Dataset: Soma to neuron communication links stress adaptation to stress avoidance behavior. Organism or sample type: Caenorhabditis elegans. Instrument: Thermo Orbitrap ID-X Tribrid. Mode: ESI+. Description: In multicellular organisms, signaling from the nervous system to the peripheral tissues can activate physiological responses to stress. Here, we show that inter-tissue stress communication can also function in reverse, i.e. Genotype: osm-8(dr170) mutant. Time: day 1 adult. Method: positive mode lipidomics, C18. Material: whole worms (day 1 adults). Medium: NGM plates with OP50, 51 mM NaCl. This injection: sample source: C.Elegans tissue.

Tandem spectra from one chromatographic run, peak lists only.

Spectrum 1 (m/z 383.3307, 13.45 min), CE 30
mass = 88.112 114.111 123.081 219.013 352.904 383.329
RA = 25 20 27 21 22 100

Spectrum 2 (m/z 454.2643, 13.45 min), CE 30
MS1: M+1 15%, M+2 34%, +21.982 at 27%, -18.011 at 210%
mass = 88.112 160.177 250.259 425.845
RA = 99 75 100 71

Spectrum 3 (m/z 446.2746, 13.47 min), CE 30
mass = 88.112 102.128 116.121 206.953
RA = 100 41 17 22

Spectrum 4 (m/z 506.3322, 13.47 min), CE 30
mass = 56.895 88.112 97.065 123.080 256.264
RA = 35 100 70 48 35

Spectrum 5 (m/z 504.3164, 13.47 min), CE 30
mass = 59.060 63.016 88.112 102.127 358.980
RA = 47 28 100 27 31

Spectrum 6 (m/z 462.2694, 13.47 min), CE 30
mass = 59.060 88.112 102.128 442.891
RA = 50 100 60 35

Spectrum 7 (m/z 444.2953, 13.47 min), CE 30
mass = 59.060 60.958 88.112 102.128 220.137
RA = 32 28 100 55 28

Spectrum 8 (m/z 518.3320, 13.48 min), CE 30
mass = 65.997 88.112 102.128 109.998 123.117 285.104 368.351
RA = 47 100 60 40 44 45 70

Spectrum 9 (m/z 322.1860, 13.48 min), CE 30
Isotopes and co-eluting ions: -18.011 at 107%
mass = 69.087 89.177 143.917 199.715 211.344 234.861
RA = 100 89 92 98 87 86

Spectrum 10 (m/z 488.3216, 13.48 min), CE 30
mass = 59.060 88.112 102.128 405.069 419.029
RA = 39 100 52 36 36

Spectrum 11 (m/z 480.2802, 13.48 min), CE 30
mass = 54.962 88.112 339.289 435.089
RA = 34 100 93 35

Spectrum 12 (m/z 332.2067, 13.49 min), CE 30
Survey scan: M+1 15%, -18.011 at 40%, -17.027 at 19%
mass = 88.112 169.085 169.879 212.959
RA = 100 72 42 43

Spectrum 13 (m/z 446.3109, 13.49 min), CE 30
mass = 63.405 70.529 71.601 88.112 102.127 192.390
RA = 17 18 16 100 23 15

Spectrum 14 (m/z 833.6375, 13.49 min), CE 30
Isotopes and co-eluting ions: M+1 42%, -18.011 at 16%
mass = 102.055 146.982 589.554 650.526 774.524
RA = 77 48 100 74 47

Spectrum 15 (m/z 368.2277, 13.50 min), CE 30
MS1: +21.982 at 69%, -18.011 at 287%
mass = 58.376 71.116 75.058 87.817 150.040 257.338 303.785
RA = 86 89 89 88 100 98 89

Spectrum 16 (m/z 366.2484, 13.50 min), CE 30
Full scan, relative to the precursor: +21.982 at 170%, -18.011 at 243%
mass = 81.013 123.081 236.029
RA = 86 99 100

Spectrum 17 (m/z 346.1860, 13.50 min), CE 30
mass = 72.982 88.112 99.044 109.066
RA = 49 100 40 48

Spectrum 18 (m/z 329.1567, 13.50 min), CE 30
mass = 53.691 53.815 78.323 83.441 83.525 89.430 110.448 117.962 121.911
RA = 87 87 97 88 82 100 87 91 90

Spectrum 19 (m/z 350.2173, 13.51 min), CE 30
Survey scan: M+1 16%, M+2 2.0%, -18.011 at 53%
mass = 54.111 64.795 185.507
RA = 95 100 94

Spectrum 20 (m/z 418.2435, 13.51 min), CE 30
mass = 59.060 88.112 258.089 285.345
RA = 35 100 32 26

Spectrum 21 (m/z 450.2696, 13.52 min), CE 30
mass = 59.060 60.081 68.919 88.112 99.044 130.984
RA = 73 35 31 100 67 29

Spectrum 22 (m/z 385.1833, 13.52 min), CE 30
mass = 88.112 97.065 123.041 123.080 127.112 291.840
RA = 88 97 68 100 67 85

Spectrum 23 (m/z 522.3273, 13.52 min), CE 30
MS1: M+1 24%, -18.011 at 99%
mass = 56.009 59.060 88.112 99.044 105.908 178.052
RA = 43 48 100 48 43 40

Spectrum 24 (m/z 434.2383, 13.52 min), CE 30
mass = 74.097 88.112 108.863 207.228
RA = 30 100 21 20

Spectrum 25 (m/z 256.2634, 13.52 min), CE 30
mass = 51.796 115.230 217.962 226.509 256.264
RA = 17 19 19 18 100

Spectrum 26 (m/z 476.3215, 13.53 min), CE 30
mass = 74.097 88.112 97.065 105.923 147.047 154.001 249.767 439.012
RA = 30 100 41 36 32 31 28 31

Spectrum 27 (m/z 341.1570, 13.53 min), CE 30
mass = 70.054 173.157 209.079 341.156
RA = 52 48 67 100

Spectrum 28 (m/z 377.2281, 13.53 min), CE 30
mass = 59.060 72.018 88.112 160.099 222.887
RA = 100 35 44 52 37

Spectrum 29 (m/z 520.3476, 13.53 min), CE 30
mass = 59.060 88.112 102.128 250.253
RA = 39 100 62 97

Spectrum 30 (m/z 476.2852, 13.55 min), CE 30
mass = 59.061 74.096 88.112 97.065 102.128 113.059
RA = 55 61 100 57 85 56

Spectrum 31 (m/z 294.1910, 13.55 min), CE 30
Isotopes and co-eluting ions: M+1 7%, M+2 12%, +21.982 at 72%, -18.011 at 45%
mass = 51.723 87.198 138.468 152.907 229.473
RA = 97 91 91 100 89

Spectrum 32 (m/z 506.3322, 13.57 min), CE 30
mass = 71.153 77.277 88.112 96.166 98.478
RA = 22 21 100 26 23

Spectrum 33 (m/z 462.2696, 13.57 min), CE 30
mass = 88.112 96.662 102.127 134.599 153.772 161.468
RA = 100 27 37 30 30 28

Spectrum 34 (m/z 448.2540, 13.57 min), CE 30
mass = 59.060 88.112 97.064 234.292
RA = 26 100 16 14

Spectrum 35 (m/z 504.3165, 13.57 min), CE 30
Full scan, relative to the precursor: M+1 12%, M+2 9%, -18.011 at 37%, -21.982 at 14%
mass = 57.976 88.112 102.128 330.120 449.663
RA = 34 100 35 32 32

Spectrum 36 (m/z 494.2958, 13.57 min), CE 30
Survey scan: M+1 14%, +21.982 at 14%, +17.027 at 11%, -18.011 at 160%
mass = 81.094 102.391 190.798 389.712
RA = 97 97 100 88

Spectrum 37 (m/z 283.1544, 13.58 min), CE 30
mass = 94.605 104.992 209.200 283.156
RA = 57 100 64 68

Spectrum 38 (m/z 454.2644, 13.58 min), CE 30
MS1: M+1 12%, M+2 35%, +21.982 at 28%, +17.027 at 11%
mass = 50.127 52.270 140.087 144.245 213.833 344.075
RA = 87 88 83 100 95 91

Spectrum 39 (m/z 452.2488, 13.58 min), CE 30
mass = 65.517 89.403 103.906 133.085 158.697 320.831
RA = 76 97 94 100 79 92

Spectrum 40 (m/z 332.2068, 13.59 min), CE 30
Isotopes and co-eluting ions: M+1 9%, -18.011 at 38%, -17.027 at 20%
mass = 52.413 55.439 56.323 85.321 88.112 98.234 106.775 108.433 113.995
RA = 69 67 67 60 100 63 63 71 60

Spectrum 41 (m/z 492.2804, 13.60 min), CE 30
mass = 59.060 72.059 74.097 88.112 99.044 102.127 378.793
RA = 33 26 31 45 36 100 27

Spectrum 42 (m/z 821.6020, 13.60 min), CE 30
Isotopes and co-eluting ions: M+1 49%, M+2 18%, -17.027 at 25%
mass = 102.055 146.982 184.074 605.548
RA = 17 23 52 100

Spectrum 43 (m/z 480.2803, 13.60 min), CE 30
mass = 88.112 144.129 290.958 339.288
RA = 83 39 52 100

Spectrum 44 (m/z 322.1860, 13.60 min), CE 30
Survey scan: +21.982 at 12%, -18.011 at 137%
mass = 67.882 110.103 191.192 239.202
RA = 100 81 88 86

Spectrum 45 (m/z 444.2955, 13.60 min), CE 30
mass = 65.034 72.033 88.112 102.128 217.035 326.405
RA = 32 43 100 41 35 35

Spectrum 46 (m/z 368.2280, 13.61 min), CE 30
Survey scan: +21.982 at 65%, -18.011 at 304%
mass = 56.870 64.684 64.797 70.544 106.334 191.916 202.572 222.916 261.550
RA = 80 85 88 93 88 100 97 90 100

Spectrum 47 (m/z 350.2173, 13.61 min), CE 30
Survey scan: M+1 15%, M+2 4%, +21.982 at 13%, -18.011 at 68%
mass = 60.982 88.112 134.350
RA = 91 100 98

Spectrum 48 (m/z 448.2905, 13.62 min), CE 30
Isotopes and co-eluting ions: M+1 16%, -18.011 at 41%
mass = 74.096 88.112 91.979 102.127
RA = 15 100 14 19

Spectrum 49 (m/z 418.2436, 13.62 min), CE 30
mass = 59.061 74.097 88.112 99.044
RA = 56 51 100 55

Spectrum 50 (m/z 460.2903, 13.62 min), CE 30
mass = 59.060 81.996 88.112 102.127 119.086 159.066 383.319
RA = 50 41 82 55 100 90 69

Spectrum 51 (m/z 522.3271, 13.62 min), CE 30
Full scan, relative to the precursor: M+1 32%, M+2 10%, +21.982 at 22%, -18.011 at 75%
mass = 62.954 88.112 99.044 236.139 322.732 336.208
RA = 51 100 51 54 50 48

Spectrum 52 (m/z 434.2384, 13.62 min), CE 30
mass = 59.060 74.097 84.996 88.112
RA = 54 37 30 100

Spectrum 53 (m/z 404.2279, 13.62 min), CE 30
mass = 59.060 74.096 88.112 140.954 202.100
RA = 31 37 100 29 27

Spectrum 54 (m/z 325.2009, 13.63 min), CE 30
mass = 67.128 74.185 85.770 88.614
RA = 89 98 100 93

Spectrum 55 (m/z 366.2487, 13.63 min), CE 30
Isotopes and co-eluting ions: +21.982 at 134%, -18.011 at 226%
mass = 67.694 68.366 85.348 108.458 161.750 188.690 239.447 277.153 296.090
RA = 70 80 81 77 76 100 86 78 77

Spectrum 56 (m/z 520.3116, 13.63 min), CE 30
mass = 59.060 64.959 88.112 110.066 123.081 250.251 368.084
RA = 100 53 73 51 81 83 70

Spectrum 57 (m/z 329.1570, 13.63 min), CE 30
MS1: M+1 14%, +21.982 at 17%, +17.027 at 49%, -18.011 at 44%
mass = 60.076 118.096 137.056 140.982 212.867
RA = 86 89 100 86 98

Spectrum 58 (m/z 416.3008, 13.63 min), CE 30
mass = 59.060 88.112 102.128 119.976 143.037 191.073 364.662
RA = 33 100 37 38 30 32 33

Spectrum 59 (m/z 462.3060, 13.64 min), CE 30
mass = 59.060 88.112 96.975 102.127 237.049 238.118 367.043
RA = 36 100 34 35 31 29 31

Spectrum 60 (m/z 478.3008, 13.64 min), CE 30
mass = 59.060 88.112 97.064 367.769
RA = 17 100 8 9

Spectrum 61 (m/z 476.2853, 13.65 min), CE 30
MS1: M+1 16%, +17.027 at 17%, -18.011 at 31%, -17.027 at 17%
mass = 51.045 59.060 88.112 138.513
RA = 39 50 100 44

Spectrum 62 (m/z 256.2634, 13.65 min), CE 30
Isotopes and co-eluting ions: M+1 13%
mass = 65.990 73.909 96.971 96.997 111.080 175.974 256.263
RA = 12 15 12 12 12 13 100

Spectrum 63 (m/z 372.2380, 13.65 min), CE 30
mass = 65.952 81.070 88.112 102.128
RA = 30 29 100 34
